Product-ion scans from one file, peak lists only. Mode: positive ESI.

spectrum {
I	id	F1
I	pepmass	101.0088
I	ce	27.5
idx	Ion m/z	int [%]
1	70.0970	7
2	82.9983	10
3	83.0151	7
4	84.0119	5
5	101.0088	100
}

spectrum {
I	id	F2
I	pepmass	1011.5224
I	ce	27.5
idx	Ion m/z	int [%]
1	499.2454	11
2	517.2559	100
3	518.2592	9
}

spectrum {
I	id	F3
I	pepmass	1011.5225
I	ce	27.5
idx	Ion m/z	int [%]
1	365.1729	3
2	437.2452	2
3	455.2562	3
4	481.2346	4
5	499.2455	9
6	517.2560	100
7	518.2594	10
}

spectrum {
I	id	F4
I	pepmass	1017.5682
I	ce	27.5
idx	Ion m/z	int [%]
1	457.2714	5
2	501.2615	5
3	503.2759	4
4	519.2717	100
5	520.2751	32
6	521.2852	44
7	522.2899	4
}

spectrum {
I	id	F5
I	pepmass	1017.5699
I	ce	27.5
idx	Ion m/z	int [%]
1	184.0737	3
2	457.2706	3
3	503.2757	2
4	519.2719	100
5	520.2748	23
6	521.2844	22
}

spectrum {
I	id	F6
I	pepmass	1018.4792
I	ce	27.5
idx	Ion m/z	int [%]
1	265.0849	16
2	267.1021	14
3	293.0805	26
4	295.0962	25
5	325.1067	22
6	329.1024	10
7	342.1102	22
8	355.1177	100
9	357.1336	56
10	399.1425	32
}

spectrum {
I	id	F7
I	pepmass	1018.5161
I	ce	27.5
idx	Ion m/z	int [%]
1	83.0498	100
2	323.1274	6
3	332.1249	5
4	337.1430	6
5	355.1544	6
6	369.1693	7
7	370.1782	7
8	401.1957	36
9	483.2377	89
10	484.2414	9
}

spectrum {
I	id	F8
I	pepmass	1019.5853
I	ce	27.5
idx	Ion m/z	int [%]
1	367.1880	9
2	503.2769	7
3	521.2874	100
4	522.2909	10
}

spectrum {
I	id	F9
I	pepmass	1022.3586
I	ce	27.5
idx	Ion m/z	int [%]
1	265.1223	8
2	277.0862	8
3	278.0933	12
4	293.1176	17
5	320.1031	15
6	321.1103	14
7	350.1133	11
8	351.1223	74
9	381.1333	100
10	382.1367	10
}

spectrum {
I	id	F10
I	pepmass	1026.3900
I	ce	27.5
idx	Ion m/z	int [%]
1	255.0652	4
2	256.0724	5
3	283.0601	5
4	311.0919	4
5	314.0780	29
6	321.1122	10
7	325.1431	4
8	353.1384	23
9	383.1487	100
10	384.1521	7
}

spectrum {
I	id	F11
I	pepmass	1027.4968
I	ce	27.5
idx	Ion m/z	int [%]
1	533.2298	100
2	534.2331	11
}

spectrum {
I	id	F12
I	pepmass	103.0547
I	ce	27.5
idx	Ion m/z	int [%]
1	51.0238	3
2	53.0395	27
3	58.0660	6
4	60.0816	52
5	60.9586	4
6	62.9299	4
7	77.0393	7
8	81.0343	3
9	95.0497	33
10	103.0547	100
}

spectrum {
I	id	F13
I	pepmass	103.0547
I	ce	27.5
idx	Ion m/z	int [%]
1	50.0159	1
2	51.0238	4
3	53.0395	33
4	54.0427	1
5	55.0187	2
6	77.0394	8
7	81.0342	3
8	95.0497	34
9	96.0529	1
10	103.0547	100
}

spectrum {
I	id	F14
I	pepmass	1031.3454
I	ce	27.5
idx	Ion m/z	int [%]
1	256.0730	7
2	283.0599	8
3	311.0910	5
4	314.0782	34
5	321.1119	14
6	325.1432	6
7	353.1383	28
8	383.1487	100
9	384.1520	7
10	527.1676	7
}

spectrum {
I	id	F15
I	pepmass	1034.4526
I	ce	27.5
idx	Ion m/z	int [%]
1	281.1169	5
2	285.0756	9
3	309.1118	8
4	323.1266	6
5	340.1318	6
6	341.1381	15
7	355.1537	26
8	356.1614	44
9	387.1801	100
10	388.1849	8
}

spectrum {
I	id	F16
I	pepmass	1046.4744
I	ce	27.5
idx	Ion m/z	int [%]
1	310.1195	8
2	340.1298	19
3	341.1011	8
4	341.1378	13
5	342.1092	10
6	356.1255	18
7	371.1505	13
8	373.1269	9
9	415.1752	100
10	416.1768	8
}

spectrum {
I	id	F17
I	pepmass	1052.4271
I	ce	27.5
idx	Ion m/z	int [%]
1	295.0961	10
2	299.0904	16
3	325.1080	19
4	327.0858	13
5	340.1306	38
6	342.1086	19
7	355.1164	12
8	371.1486	25
9	399.1431	40
10	415.1752	100
}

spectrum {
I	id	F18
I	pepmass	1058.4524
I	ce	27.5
idx	Ion m/z	int [%]
1	299.0910	8
2	315.0869	5
3	326.1146	7
4	330.1097	15
5	337.1435	8
6	353.1383	7
7	368.1618	19
8	369.1690	9
9	399.1801	100
10	400.1835	7
}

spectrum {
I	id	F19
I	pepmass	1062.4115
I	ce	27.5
idx	Ion m/z	int [%]
1	255.0651	7
2	298.0834	27
3	313.1066	19
4	321.1120	13
5	326.0786	9
6	341.1020	45
7	351.1226	8
8	353.1385	8
9	383.1490	30
10	401.1593	100
}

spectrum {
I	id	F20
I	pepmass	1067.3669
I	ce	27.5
idx	Ion m/z	int [%]
1	298.0833	16
2	313.1062	11
3	341.1017	21
4	351.0833	11
5	383.1495	8
6	401.1590	15
7	423.1412	100
8	424.1439	8
9	545.1779	88
10	546.1808	10
}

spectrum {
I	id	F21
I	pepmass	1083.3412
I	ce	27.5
idx	Ion m/z	int [%]
1	298.0842	3
2	341.1013	3
3	439.1152	21
4	440.1167	2
5	561.1520	100
6	562.1550	11
}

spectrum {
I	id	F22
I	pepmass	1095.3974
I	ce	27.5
idx	Ion m/z	int [%]
1	325.1069	9
2	340.1304	16
3	341.1378	10
4	342.1093	12
5	356.1253	10
6	371.1487	11
7	415.1749	42
8	437.1569	41
9	559.1935	100
10	560.1970	13
}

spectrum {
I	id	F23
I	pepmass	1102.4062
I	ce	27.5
idx	Ion m/z	int [%]
1	105.0339	29
2	225.0908	20
3	253.0860	19
4	281.0808	42
5	311.0910	26
6	325.1066	11
7	343.1176	100
8	355.1174	13
9	383.1493	20
10	399.1438	58
}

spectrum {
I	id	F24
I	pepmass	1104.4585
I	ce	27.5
idx	Ion m/z	int [%]
1	83.0498	9
2	291.1016	6
3	335.0909	18
4	349.1071	9
5	350.1147	21
6	351.1223	6
7	355.1536	10
8	381.1331	100
9	382.1363	7
10	385.1643	51
}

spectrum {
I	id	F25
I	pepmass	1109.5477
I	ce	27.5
idx	Ion m/z	int [%]
1	441.1926	26
2	453.1519	10
3	467.1723	23
4	469.1881	12
5	481.1485	16
6	496.1724	11
7	555.2240	19
8	583.2186	100
9	584.2211	13
10	643.2393	57
}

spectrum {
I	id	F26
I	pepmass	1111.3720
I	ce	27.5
idx	Ion m/z	int [%]
1	299.0923	2
2	325.1071	2
3	340.1306	5
4	341.1393	2
5	373.1278	2
6	384.1562	2
7	415.1740	7
8	453.1314	5
9	575.1675	100
10	576.1713	9
}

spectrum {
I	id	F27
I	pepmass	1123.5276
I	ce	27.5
idx	Ion m/z	int [%]
1	441.1928	29
2	453.1528	13
3	467.1716	24
4	481.1490	16
5	496.1716	14
6	555.2241	24
7	583.2186	100
8	584.2214	18
9	643.2394	88
10	644.2421	15
}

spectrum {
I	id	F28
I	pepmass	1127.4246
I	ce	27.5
idx	Ion m/z	int [%]
1	583.1942	100
2	584.1972	8
}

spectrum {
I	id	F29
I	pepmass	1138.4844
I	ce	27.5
idx	Ion m/z	int [%]
1	421.2028	10
2	449.1948	12
3	467.2063	22
4	495.2014	19
5	513.2117	100
6	514.2159	9
7	517.2422	8
8	525.2115	13
9	561.2330	11
10	578.2597	15
}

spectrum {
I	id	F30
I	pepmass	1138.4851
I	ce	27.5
idx	Ion m/z	int [%]
1	81.0706	15
2	137.0598	25
3	173.0962	14
4	187.1118	15
5	435.1778	14
6	453.1906	19
7	525.2121	41
8	543.2225	18
9	561.2329	20
10	578.2596	100
}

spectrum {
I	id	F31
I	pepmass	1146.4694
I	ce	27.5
idx	Ion m/z	int [%]
1	285.0757	10
2	309.1107	8
3	325.1065	9
4	340.1309	9
5	341.1378	17
6	355.1163	17
7	355.1545	28
8	356.1615	61
9	357.1303	10
10	387.1800	100
}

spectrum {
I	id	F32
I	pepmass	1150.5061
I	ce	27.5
idx	Ion m/z	int [%]
1	295.1322	8
2	299.0915	9
3	304.0939	7
4	313.1080	8
5	323.1280	16
6	355.1539	27
7	356.1613	11
8	387.1801	100
9	388.1829	7
10	549.2327	52
}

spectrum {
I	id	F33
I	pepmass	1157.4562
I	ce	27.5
idx	Ion m/z	int [%]
1	253.1566	5
2	273.1092	2
3	343.1512	3
4	509.2133	5
5	537.2082	3
6	583.2145	100
7	584.2181	9
8	597.2326	6
}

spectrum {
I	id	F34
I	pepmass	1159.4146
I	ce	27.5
idx	Ion m/z	int [%]
1	599.1885	100
2	600.1917	12
}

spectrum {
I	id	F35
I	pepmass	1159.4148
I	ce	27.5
idx	Ion m/z	int [%]
1	599.1885	100
2	600.1919	11
}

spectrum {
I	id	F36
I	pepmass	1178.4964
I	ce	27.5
idx	Ion m/z	int [%]
1	83.0499	7
2	291.1013	4
3	319.0963	4
4	334.0832	7
5	335.0912	19
6	349.1071	9
7	350.1147	20
8	351.1215	5
9	381.1331	100
10	382.1363	7
}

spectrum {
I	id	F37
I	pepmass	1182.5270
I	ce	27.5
idx	Ion m/z	int [%]
1	83.0498	10
2	225.0910	18
3	253.0859	19
4	281.0807	41
5	311.0912	19
6	313.1067	8
7	315.0859	8
8	343.1175	100
9	383.1487	22
10	425.1587	8
}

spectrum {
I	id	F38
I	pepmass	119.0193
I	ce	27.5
idx	Ion m/z	int [%]
1	67.0551	4
2	82.9980	4
3	91.0548	32
4	101.0088	28
5	119.0193	100
}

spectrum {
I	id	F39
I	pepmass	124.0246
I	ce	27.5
idx	Ion m/z	int [%]
1	82.9984	4
2	101.0088	36
3	102.0095	3
4	119.0192	100
5	120.0201	8
}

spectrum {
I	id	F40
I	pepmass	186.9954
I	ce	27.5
idx	Ion m/z	int [%]
1	70.0273	2
2	104.9927	100
}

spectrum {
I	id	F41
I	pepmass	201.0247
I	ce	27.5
idx	Ion m/z	int [%]
1	101.0089	28
2	119.0193	100
3	131.0192	26
4	137.0297	32
5	142.0352	6
6	149.0298	11
7	160.0458	8
8	173.0300	11
9	191.0405	10
10	201.0247	33
}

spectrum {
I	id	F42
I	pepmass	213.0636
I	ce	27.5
idx	Ion m/z	int [%]
1	88.0026	58
2	94.9303	100
3	196.0495	59
4	213.0629	63
}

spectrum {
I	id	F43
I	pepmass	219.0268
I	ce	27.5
idx	Ion m/z	int [%]
1	64.9145	26
2	119.0200	39
3	177.0249	34
4	219.0261	100
}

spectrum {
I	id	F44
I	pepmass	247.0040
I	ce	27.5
idx	Ion m/z	int [%]
1	104.9927	100
}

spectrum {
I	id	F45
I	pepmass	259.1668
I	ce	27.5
idx	Ion m/z	int [%]
1	57.0707	1
2	72.0814	1
3	90.0919	2
4	93.0704	1
5	105.0702	1
6	119.0856	1
7	229.1008	1
8	243.1163	1
9	244.1240	1
10	259.1670	100
}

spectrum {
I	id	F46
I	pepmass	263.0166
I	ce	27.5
idx	Ion m/z	int [%]
1	101.0089	34
2	113.0087	12
3	119.0193	35
4	131.0191	25
5	143.0189	52
6	155.0190	13
7	161.0296	100
8	173.0297	35
9	191.0401	25
10	203.0399	19
}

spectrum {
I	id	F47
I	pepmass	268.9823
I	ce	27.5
idx	Ion m/z	int [%]
1	66.9423	2
2	136.9399	9
3	162.9559	5
4	268.9823	100
}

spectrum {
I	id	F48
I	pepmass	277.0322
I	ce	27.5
idx	Ion m/z	int [%]
1	101.0088	88
2	119.0191	68
3	133.0345	34
4	143.0189	50
5	155.0192	22
6	161.0296	100
7	173.0294	38
8	175.0449	34
9	185.0295	23
10	191.0401	29
}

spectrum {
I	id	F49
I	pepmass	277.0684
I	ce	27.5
idx	Ion m/z	int [%]
1	75.9095	60
2	121.0165	100
3	150.0839	64
4	166.0342	66
}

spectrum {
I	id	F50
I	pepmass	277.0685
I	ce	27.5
idx	Ion m/z	int [%]
1	70.0027	16
2	101.0089	53
3	119.0192	59
4	131.0189	23
5	133.0348	18
6	143.0188	36
7	155.0190	21
8	161.0295	100
9	173.0292	31
10	245.0511	21
}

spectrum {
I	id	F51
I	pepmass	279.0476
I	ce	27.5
idx	Ion m/z	int [%]
1	98.9757	33
2	121.0167	33
3	153.0402	35
4	175.0274	33
5	197.0299	85
6	215.0397	47
7	220.0457	39
8	238.0550	42
9	256.0668	60
10	279.0482	100
}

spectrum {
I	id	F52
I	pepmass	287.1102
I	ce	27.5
idx	Ion m/z	int [%]
1	101.0089	5
2	119.0193	5
3	126.0551	1
4	131.0192	1
5	143.0190	11
6	161.0297	13
7	203.0402	2
8	258.0769	2
9	264.0310	3
10	287.1102	100
}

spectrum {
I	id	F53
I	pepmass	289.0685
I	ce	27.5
idx	Ion m/z	int [%]
1	101.0088	55
2	119.0192	100
3	127.0391	25
4	133.0346	32
5	137.0297	18
6	161.0295	49
7	187.0088	26
8	215.0036	24
9	217.0193	24
10	247.0301	23
}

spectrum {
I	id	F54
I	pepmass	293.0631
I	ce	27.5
idx	Ion m/z	int [%]
1	118.0867	24
2	119.0192	4
3	119.0895	5
4	143.0187	5
5	153.0817	3
6	155.0196	3
7	161.0290	5
8	161.9951	24
9	175.1181	6
10	293.0624	100
}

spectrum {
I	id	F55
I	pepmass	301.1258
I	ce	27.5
idx	Ion m/z	int [%]
1	67.0551	1
2	70.0660	1
3	85.0291	1
4	97.0288	1
5	121.0650	1
6	139.0391	1
7	156.0773	1
8	171.0775	1
9	269.1512	1
10	301.1259	100
}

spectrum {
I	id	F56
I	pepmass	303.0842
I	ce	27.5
idx	Ion m/z	int [%]
1	71.0501	25
2	85.0294	19
3	98.0609	33
4	99.0448	17
5	101.0090	17
6	119.0194	19
7	141.0524	34
8	141.0650	20
9	226.1264	17
10	303.0808	100
}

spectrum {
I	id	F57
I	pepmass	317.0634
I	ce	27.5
idx	Ion m/z	int [%]
1	101.0087	40
2	119.0191	61
3	121.0287	41
4	197.0299	27
5	221.0297	34
6	239.0400	17
7	257.0508	36
8	275.0610	73
9	276.0631	23
10	317.0605	100
}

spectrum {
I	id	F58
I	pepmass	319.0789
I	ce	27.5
idx	Ion m/z	int [%]
1	51.9108	9
2	101.0093	13
3	119.0197	14
4	134.1423	10
5	213.0973	10
6	301.1186	11
7	319.0761	100
}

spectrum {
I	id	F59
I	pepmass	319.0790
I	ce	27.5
idx	Ion m/z	int [%]
1	104.9725	8
2	141.0540	9
3	161.1522	7
4	221.9897	8
5	259.0659	11
6	277.0765	9
7	319.0786	100
}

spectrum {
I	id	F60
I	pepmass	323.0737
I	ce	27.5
idx	Ion m/z	int [%]
1	70.0449	18
2	132.0285	5
3	143.0189	5
4	161.0292	6
5	323.0738	100
}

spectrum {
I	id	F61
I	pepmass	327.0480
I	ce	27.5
idx	Ion m/z	int [%]
1	69.0343	2
2	85.0292	4
3	98.9847	100
4	119.0193	4
5	156.9753	4
6	174.9930	10
7	189.0361	4
8	197.0296	3
9	233.0503	2
10	327.0459	26
}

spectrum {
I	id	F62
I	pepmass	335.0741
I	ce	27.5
idx	Ion m/z	int [%]
1	78.9776	4
2	83.0001	5
3	88.9125	4
4	112.0850	4
5	335.0735	100
}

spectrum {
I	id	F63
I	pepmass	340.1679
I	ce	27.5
idx	Ion m/z	int [%]
1	213.0908	4
2	227.0702	49
3	228.0743	4
4	241.0858	8
5	269.0808	9
6	284.1038	4
7	297.1478	4
8	325.1432	49
9	326.1466	4
10	340.1667	100
}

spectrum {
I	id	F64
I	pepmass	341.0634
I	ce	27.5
idx	Ion m/z	int [%]
1	61.0291	67
2	69.0342	52
3	85.0291	100
4	86.9090	40
5	97.0288	49
6	119.0190	59
7	185.0300	42
8	197.0303	57
9	338.0977	53
10	341.0683	63
}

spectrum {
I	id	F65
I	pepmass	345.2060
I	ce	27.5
idx	Ion m/z	int [%]
1	93.0705	31
2	95.0861	83
3	105.0703	32
4	119.0859	41
5	133.1013	30
6	145.1013	36
7	187.1118	31
8	231.1379	62
9	327.1957	92
10	345.2090	100
}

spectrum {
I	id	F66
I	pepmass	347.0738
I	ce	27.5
idx	Ion m/z	int [%]
1	101.0089	38
2	119.0193	43
3	143.0191	100
4	161.0298	93
5	197.0298	14
6	203.0397	52
7	257.0509	36
8	275.0617	47
9	287.0973	14
10	347.0710	100
}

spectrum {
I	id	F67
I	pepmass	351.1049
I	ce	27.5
idx	Ion m/z	int [%]
1	160.0759	1
2	319.1296	1
3	333.1095	1
4	351.1048	100
}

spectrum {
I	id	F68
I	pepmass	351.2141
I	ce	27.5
idx	Ion m/z	int [%]
1	55.0187	1
2	79.0550	1
3	81.0704	2
4	91.0549	1
5	95.0859	1
6	105.0702	1
7	107.0856	1
8	119.0859	1
9	277.2169	1
10	351.2141	100
}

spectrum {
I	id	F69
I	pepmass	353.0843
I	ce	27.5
idx	Ion m/z	int [%]
1	67.5012	1
2	70.2749	1
3	70.2781	3
4	145.8549	1
5	334.5019	1
6	353.0844	100
}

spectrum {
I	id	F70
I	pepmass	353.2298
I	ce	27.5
idx	Ion m/z	int [%]
1	100.9508	1
2	248.0455	1
3	335.2140	1
4	353.2296	100
}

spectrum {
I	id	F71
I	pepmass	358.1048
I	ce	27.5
idx	Ion m/z	int [%]
1	226.0623	13
2	254.0572	27
3	257.0443	15
4	271.0599	6
5	282.0520	9
6	300.0626	35
7	301.0695	11
8	315.0859	100
9	316.0899	9
10	358.1023	16
}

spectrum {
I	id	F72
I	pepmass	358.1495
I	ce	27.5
idx	Ion m/z	int [%]
1	70.0659	94
2	84.0815	36
3	105.0704	100
4	122.0964	47
5	131.0703	34
6	137.0589	33
7	147.0439	36
8	163.0389	39
9	164.0422	31
10	219.0205	29
}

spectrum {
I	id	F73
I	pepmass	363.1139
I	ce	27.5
idx	Ion m/z	int [%]
1	98.9759	100
2	116.9863	46
3	119.0193	47
4	137.0297	17
5	158.9966	52
6	161.0296	15
7	177.0072	57
8	219.0178	36
9	245.0507	35
10	351.1253	32
}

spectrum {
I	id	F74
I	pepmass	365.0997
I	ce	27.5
idx	Ion m/z	int [%]
1	81.0704	5
2	95.0860	7
3	110.9762	6
4	167.1073	9
5	168.1104	6
6	179.8972	5
7	185.1178	6
8	219.0185	7
9	237.0278	10
10	365.0986	100
}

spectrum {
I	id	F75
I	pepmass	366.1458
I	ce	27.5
idx	Ion m/z	int [%]
1	262.0987	8
2	277.0857	6
3	293.1164	10
4	305.0803	7
5	320.1041	14
6	321.1114	10
7	335.1273	100
8	336.1327	13
9	351.1225	14
10	366.1458	43
}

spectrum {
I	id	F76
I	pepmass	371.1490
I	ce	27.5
idx	Ion m/z	int [%]
1	257.0446	19
2	285.0397	21
3	299.0553	45
4	300.0628	100
5	301.0697	20
6	302.0782	53
7	313.1432	23
8	315.0864	68
9	341.1385	26
10	371.1470	54
}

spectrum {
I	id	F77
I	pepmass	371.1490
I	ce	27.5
idx	Ion m/z	int [%]
1	285.0389	21
2	299.0556	50
3	300.0625	100
4	301.0697	20
5	302.0782	55
6	313.1427	20
7	315.0860	79
8	339.1220	21
9	341.1381	31
10	371.1454	64
}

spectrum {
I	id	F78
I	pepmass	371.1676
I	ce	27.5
idx	Ion m/z	int [%]
1	70.0659	1
2	91.0582	1
3	139.0395	1
4	163.0389	1
5	181.0347	1
6	203.0527	2
7	209.0456	1
8	209.0783	2
9	329.0500	1
10	371.1677	100
}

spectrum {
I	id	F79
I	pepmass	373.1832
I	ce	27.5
idx	Ion m/z	int [%]
1	86.0971	1
2	137.0600	1
3	145.0285	1
4	147.0442	1
5	163.0388	1
6	177.0549	1
7	195.0657	1
8	211.0947	1
9	222.0745	1
10	373.1834	100
}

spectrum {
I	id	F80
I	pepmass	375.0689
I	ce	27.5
idx	Ion m/z	int [%]
1	101.0085	53
2	119.0191	100
3	133.0350	30
4	144.9983	39
5	168.9982	30
6	187.0086	60
7	215.0039	35
8	247.0303	47
9	315.0185	31
10	375.0682	79
}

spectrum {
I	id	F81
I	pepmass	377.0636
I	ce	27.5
idx	Ion m/z	int [%]
1	101.0086	24
2	119.0191	32
3	121.0288	19
4	131.0189	22
5	173.0297	22
6	197.0296	22
7	221.0298	34
8	239.0400	25
9	257.0507	39
10	275.0607	100
}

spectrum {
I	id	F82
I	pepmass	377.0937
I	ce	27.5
idx	Ion m/z	int [%]
1	119.0193	24
2	121.0286	26
3	131.0190	24
4	197.0294	21
5	221.0301	38
6	239.0403	30
7	257.0507	47
8	275.0611	100
9	287.0609	22
10	377.0915	45
}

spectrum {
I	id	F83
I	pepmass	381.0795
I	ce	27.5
idx	Ion m/z	int [%]
1	60.3020	3
2	67.9705	3
3	69.2828	17
4	70.4899	3
5	87.5547	3
6	91.6930	3
7	96.4535	3
8	150.5417	3
9	241.5755	4
10	381.0789	100
}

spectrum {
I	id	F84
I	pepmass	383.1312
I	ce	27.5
idx	Ion m/z	int [%]
1	200.7854	1
2	221.0795	1
3	383.1312	100
}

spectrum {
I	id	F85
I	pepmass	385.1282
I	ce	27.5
idx	Ion m/z	int [%]
1	99.0446	45
2	207.1015	49
3	281.0811	33
4	311.0913	100
5	325.1062	44
6	328.0944	42
7	341.1024	49
8	343.1175	70
9	367.1176	68
10	385.1262	56
}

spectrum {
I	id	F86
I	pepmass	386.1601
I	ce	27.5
idx	Ion m/z	int [%]
1	70.0660	100
2	123.0444	12
3	147.0442	7
4	149.0598	5
5	165.0548	3
6	177.0548	58
7	178.0582	3
8	234.1127	3
9	329.1021	11
10	386.1599	30
}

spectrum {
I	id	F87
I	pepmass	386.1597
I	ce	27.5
idx	Ion m/z	int [%]
1	70.0659	100
2	119.0494	3
3	123.0443	16
4	147.0441	10
5	149.0596	4
6	165.0547	5
7	177.0546	42
8	329.1017	14
9	386.1596	28
}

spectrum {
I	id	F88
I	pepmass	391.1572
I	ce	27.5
idx	Ion m/z	int [%]
1	69.6118	2
2	259.1153	1
3	391.1563	100
}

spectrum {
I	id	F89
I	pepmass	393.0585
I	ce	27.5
idx	Ion m/z	int [%]
1	69.0067	29
2	69.0108	100
3	101.0095	19
4	143.0190	22
5	145.0350	17
6	163.0398	29
7	203.0415	22
8	221.0504	20
9	245.0512	21
10	250.9729	51
}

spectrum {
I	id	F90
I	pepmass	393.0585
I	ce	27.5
idx	Ion m/z	int [%]
1	105.0437	33
2	176.9259	29
3	313.0190	33
4	393.0633	100
}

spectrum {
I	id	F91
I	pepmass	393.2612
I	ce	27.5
idx	Ion m/z	int [%]
1	57.0708	2
2	105.0703	1
3	234.1855	1
4	308.1949	1
5	309.2012	1
6	375.2478	2
7	393.2609	100
}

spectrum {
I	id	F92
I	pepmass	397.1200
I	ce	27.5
idx	Ion m/z	int [%]
1	101.0089	13
2	119.0193	16
3	145.0346	15
4	157.0349	15
5	221.0511	7
6	235.0664	24
7	247.0666	21
8	271.0664	9
9	337.0980	100
10	338.1003	10
}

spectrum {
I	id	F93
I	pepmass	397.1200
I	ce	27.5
idx	Ion m/z	int [%]
1	101.0089	13
2	119.0193	16
3	145.0346	15
4	157.0349	15
5	221.0511	7
6	235.0664	24
7	247.0666	21
8	271.0664	9
9	337.0980	100
10	338.1003	10
}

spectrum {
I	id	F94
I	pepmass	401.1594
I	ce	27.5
idx	Ion m/z	int [%]
1	267.1016	54
2	285.0757	36
3	295.0964	69
4	299.0914	43
5	325.1070	74
6	329.1020	85
7	357.1330	93
8	371.1486	100
9	383.1489	78
10	401.1537	55
}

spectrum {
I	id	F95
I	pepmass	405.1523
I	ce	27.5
idx	Ion m/z	int [%]
1	85.0292	1
2	101.0089	2
3	119.0191	1
4	131.0189	1
5	143.0188	2
6	161.0293	2
7	199.0462	2
8	203.0382	2
9	243.0220	1
10	405.1529	100
}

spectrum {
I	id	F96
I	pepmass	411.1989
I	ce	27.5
idx	Ion m/z	int [%]
1	123.0445	1
2	163.0393	1
3	249.1102	1
4	259.0600	1
5	411.1994	100
}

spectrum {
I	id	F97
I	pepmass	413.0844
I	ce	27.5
idx	Ion m/z	int [%]
1	56.9656	5
2	69.0339	3
3	85.0291	4
4	98.9763	7
5	110.9758	4
6	116.9861	3
7	181.0495	4
8	211.0395	3
9	371.0624	4
10	413.0834	100
}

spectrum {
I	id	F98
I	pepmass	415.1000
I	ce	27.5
idx	Ion m/z	int [%]
1	70.9884	9
2	98.9759	15
3	237.0283	16
4	415.0998	100
}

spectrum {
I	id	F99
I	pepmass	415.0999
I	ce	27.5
idx	Ion m/z	int [%]
1	55.8979	6
2	72.9611	7
3	207.7839	7
4	328.3460	6
5	337.1577	8
6	366.3927	7
7	415.0996	100
}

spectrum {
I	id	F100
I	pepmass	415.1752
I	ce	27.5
idx	Ion m/z	int [%]
1	129.0701	36
2	131.0856	39
3	137.0597	51
4	174.0676	68
5	189.0911	79
6	201.0912	37
7	219.1016	100
8	273.1121	41
9	397.1648	47
10	415.1792	54
}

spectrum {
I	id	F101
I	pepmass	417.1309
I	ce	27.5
idx	Ion m/z	int [%]
1	167.0703	50
2	181.0495	39
3	220.1051	47
4	273.0421	31
5	315.0503	100
6	327.0500	35
7	341.0665	42
8	369.0601	72
9	381.0598	31
10	399.0686	68
}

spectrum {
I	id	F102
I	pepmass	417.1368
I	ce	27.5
idx	Ion m/z	int [%]
1	69.0341	2
2	84.0814	8
3	85.0288	3
4	123.0433	2
5	127.1227	3
6	229.0690	2
7	255.1577	2
8	317.0841	70
9	318.0885	4
10	417.1373	100
}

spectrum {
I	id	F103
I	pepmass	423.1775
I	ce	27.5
idx	Ion m/z	int [%]
1	67.0551	1
2	81.0706	2
3	95.0860	1
4	105.0705	1
5	109.1017	1
6	123.0806	2
7	179.1438	2
8	331.2635	1
9	377.1364	1
10	423.1788	100
}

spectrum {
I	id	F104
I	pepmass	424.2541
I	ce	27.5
idx	Ion m/z	int [%]
1	55.0522	30
2	55.0551	51
3	65.8990	32
4	70.9241	55
5	91.0389	31
6	109.1014	51
7	133.1018	34
8	209.1539	100
9	263.1398	51
10	299.0568	45
}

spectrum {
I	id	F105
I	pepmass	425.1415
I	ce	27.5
idx	Ion m/z	int [%]
1	70.8833	1
2	80.0471	1
3	147.0428	1
4	185.8799	1
5	245.0440	1
6	263.0886	1
7	293.0987	1
8	406.1500	1
9	407.0737	1
10	425.1413	100
}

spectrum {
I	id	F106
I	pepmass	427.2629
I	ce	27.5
idx	Ion m/z	int [%]
1	95.0861	9
2	105.0703	8
3	123.0807	8
4	233.1325	11
5	245.1325	9
6	273.1634	9
7	287.1788	13
8	331.2050	12
9	409.2527	10
10	427.2631	100
}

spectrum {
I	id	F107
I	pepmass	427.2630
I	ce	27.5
idx	Ion m/z	int [%]
1	83.0498	9
2	95.0860	9
3	105.0703	9
4	119.0858	8
5	145.1011	8
6	245.1325	10
7	273.1634	11
8	287.1788	15
9	331.2053	13
10	427.2631	100
}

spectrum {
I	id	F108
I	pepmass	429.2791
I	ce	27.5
idx	Ion m/z	int [%]
1	95.0861	12
2	105.0702	9
3	181.1012	12
4	219.1167	10
5	233.1324	15
6	247.1481	12
7	289.1945	16
8	333.2209	12
9	411.2682	11
10	429.2789	100
}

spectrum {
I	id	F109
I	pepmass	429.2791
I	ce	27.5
idx	Ion m/z	int [%]
1	95.0861	14
2	181.1011	14
3	207.1170	10
4	219.1167	10
5	233.1323	17
6	247.1478	11
7	289.1945	18
8	333.2209	14
9	411.2682	12
10	429.2785	100
}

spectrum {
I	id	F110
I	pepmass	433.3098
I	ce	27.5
idx	Ion m/z	int [%]
1	81.0705	75
2	93.0704	69
3	95.0860	100
4	105.0703	85
5	107.0859	62
6	119.0857	77
7	131.0856	64
8	145.1012	78
9	157.1013	67
10	185.1325	73
}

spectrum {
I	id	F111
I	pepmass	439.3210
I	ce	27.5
idx	Ion m/z	int [%]
1	81.0706	73
2	93.0705	78
3	95.0861	85
4	105.0704	69
5	107.0860	100
6	119.0859	79
7	121.1015	63
8	133.1014	63
9	159.1170	63
10	439.3156	90
}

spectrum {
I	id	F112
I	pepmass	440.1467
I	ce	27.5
idx	Ion m/z	int [%]
1	55.0551	72
2	83.0498	100
3	242.0574	4
4	267.0655	8
5	270.0521	6
6	285.0754	6
7	313.0706	46
8	328.0940	89
9	329.0977	6
10	410.1358	22
}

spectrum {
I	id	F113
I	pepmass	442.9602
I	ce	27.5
idx	Ion m/z	int [%]
1	104.9928	100
2	186.9956	20
3	268.9987	3
4	278.9542	43
}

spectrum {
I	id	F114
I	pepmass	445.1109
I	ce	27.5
idx	Ion m/z	int [%]
1	102.9129	7
2	212.8522	11
3	232.9240	7
4	236.8988	7
5	445.1117	100
}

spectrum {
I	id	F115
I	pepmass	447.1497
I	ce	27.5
idx	Ion m/z	int [%]
1	71.0500	3
2	85.0291	4
3	91.0581	2
4	111.0445	4
5	131.0492	4
6	132.0526	2
7	139.0390	100
8	140.0421	2
9	205.0499	2
10	271.0600	8
}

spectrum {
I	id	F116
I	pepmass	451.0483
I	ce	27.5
idx	Ion m/z	int [%]
1	70.0599	1
2	78.9947	1
3	127.0393	2
4	133.0345	1
5	147.0440	1
6	163.0395	2
7	221.0517	1
8	391.0280	1
9	433.0391	1
10	451.0486	100
}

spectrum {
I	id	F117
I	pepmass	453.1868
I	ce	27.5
idx	Ion m/z	int [%]
1	115.0546	2
2	132.0808	4
3	133.0281	2
4	147.0442	6
5	160.0758	100
6	161.0792	4
7	163.0389	2
8	177.1023	12
9	179.0335	2
}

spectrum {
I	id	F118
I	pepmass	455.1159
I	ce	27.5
idx	Ion m/z	int [%]
1	112.8960	100
2	114.8936	3
3	455.1158	79
}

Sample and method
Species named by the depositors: Schisandra chinensis
MS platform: Q Exactive
Dataset: Reference metabolome of Schisandra chinensis, several tissues, redundant spectra removed
